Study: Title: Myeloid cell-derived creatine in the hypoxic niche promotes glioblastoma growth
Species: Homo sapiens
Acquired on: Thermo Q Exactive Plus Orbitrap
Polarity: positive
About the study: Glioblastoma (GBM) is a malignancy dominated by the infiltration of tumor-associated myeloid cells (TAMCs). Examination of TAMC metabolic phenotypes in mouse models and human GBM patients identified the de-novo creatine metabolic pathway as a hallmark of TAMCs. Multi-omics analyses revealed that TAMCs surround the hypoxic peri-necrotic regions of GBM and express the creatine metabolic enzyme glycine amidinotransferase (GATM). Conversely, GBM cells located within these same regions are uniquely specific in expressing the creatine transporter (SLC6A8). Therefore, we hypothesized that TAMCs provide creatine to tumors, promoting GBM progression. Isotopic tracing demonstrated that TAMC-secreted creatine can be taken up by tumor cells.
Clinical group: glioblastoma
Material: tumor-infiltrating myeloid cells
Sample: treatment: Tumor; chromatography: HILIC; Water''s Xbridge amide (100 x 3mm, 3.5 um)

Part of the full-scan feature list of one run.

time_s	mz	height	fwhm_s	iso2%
12	117.113	3.4e5	144	-
12	207.081	6.2e4	34	-
12	89.071	3.0e4	21	-
12	154.097	1.2e4	21	-
14	153.066	1.5e4	27	-
17	77.071	3.3e4	15	-
18	108.068	3.4e5	15	-
18	287.252	1.5e4	11	-
20	83.052	2.8e4	11	-
20	199.001	1.9e4	29	-
20	60.058	1.6e4	21	-
20	248.782	1.2e4	23	-
22	96.057	1.9e4	59	-
22	240.144	1.8e4	36	-
22	244.191	1.8e4	13	-
22	204.123	1.2e4	23	-
24	135.091	9.9e3	11	-
26	162.076	1.4e4	23	-
26	115.095	1.3e4	16	-
26	228.022	9.0e3	14	-
28	348.039	1.8e4	21	-
28	123.084	1.7e4	23	-
30	82.052	1.7e4	48	-
32	123.971	2.2e4	29	-
32	154.880	2.1e4	27	-
32	156.877	1.9e4	21	-
32	407.049	1.6e4	21	-
32	165.113	1.4e4	16	-
32	199.954	1.4e4	17	-
32	180.987	9.2e3	25	-
33	164.082	2.5e4	8	-
33	215.256	1.7e4	17	-
33	87.100	1.6e4	16	-
33	98.060	1.4e4	25	-
33	151.061	1.1e4	8	-
35	438.046	2.2e4	19	-
35	105.110	1.7e4	92	-
35	112.087	1.5e4	19	-
35	310.114	1.2e4	12	-
35	139.050	1.1e4	25	-
37	80.987	1.9e4	19	-
37	180.044	1.7e4	65	-
37	156.984	1.6e4	55	-
37	230.175	1.2e4	14	-
37	314.269	1.2e4	13	-
39	81.048	5.2e4	11	-
39	218.034	1.5e4	12	-
39	239.028	1.4e4	19	-
39	257.179	1.2e4	21	-
41	140.071	1.8e4	32	-
41	225.029	1.3e4	13	-
43	83.081	2.0e4	63	-
43	282.013	1.6e4	38	-
43	186.149	1.5e4	9	-
43	115.050	1.4e4	35	-
43	156.138	1.2e4	17	-
45	150.058	7.7e4	104	-
45	89.071	2.5e4	13	-
45	71.068	1.6e4	19	-
45	159.092	1.5e4	30	-
45	239.977	1.5e4	17	-
45	223.053	1.4e4	48	-
45	87.055	1.3e4	7	-
45	91.029	1.2e4	28	-
45	180.113	1.2e4	29	-
45	347.334	1.2e4	17	-
47	122.547	3.0e4	40	-
47	134.081	1.9e4	75	-
47	197.873	1.5e4	25	-
47	266.152	1.4e4	34	-
47	139.123	1.4e4	15	-
47	320.717	1.4e4	23	-
47	196.126	1.2e4	13	-
47	201.123	1.1e4	13	-
49	457.303	1.6e4	59	-
49	189.052	1.5e4	23	-
49	371.092	1.5e4	17	-
49	194.899	1.4e4	32	-
49	211.984	1.3e4	19	-
49	138.103	8.9e3	16	-
51	79.029	4.6e5	16	-
51	79.992	2.9e4	34	-
51	158.096	1.3e4	53	-
53	77.071	3.1e4	10	-
53	309.060	2.2e4	12	-
53	225.089	1.9e4	25	-
53	83.033	1.9e4	102	-
53	142.035	1.8e4	32	-
53	378.675	9.3e3	27	-
55	207.081	7.3e4	19	-
55	89.071	2.6e4	12	-
55	156.102	1.9e4	39	-
55	135.101	1.5e4	32	-
55	132.056	1.5e4	57	-
55	136.048	1.4e4	16	-
55	196.961	1.1e4	31	-
56	351.001	2.0e4	29	-
56	83.068	1.6e4	40	-
56	209.052	1.1e4	21	-
56	118.076	1.0e4	25	-
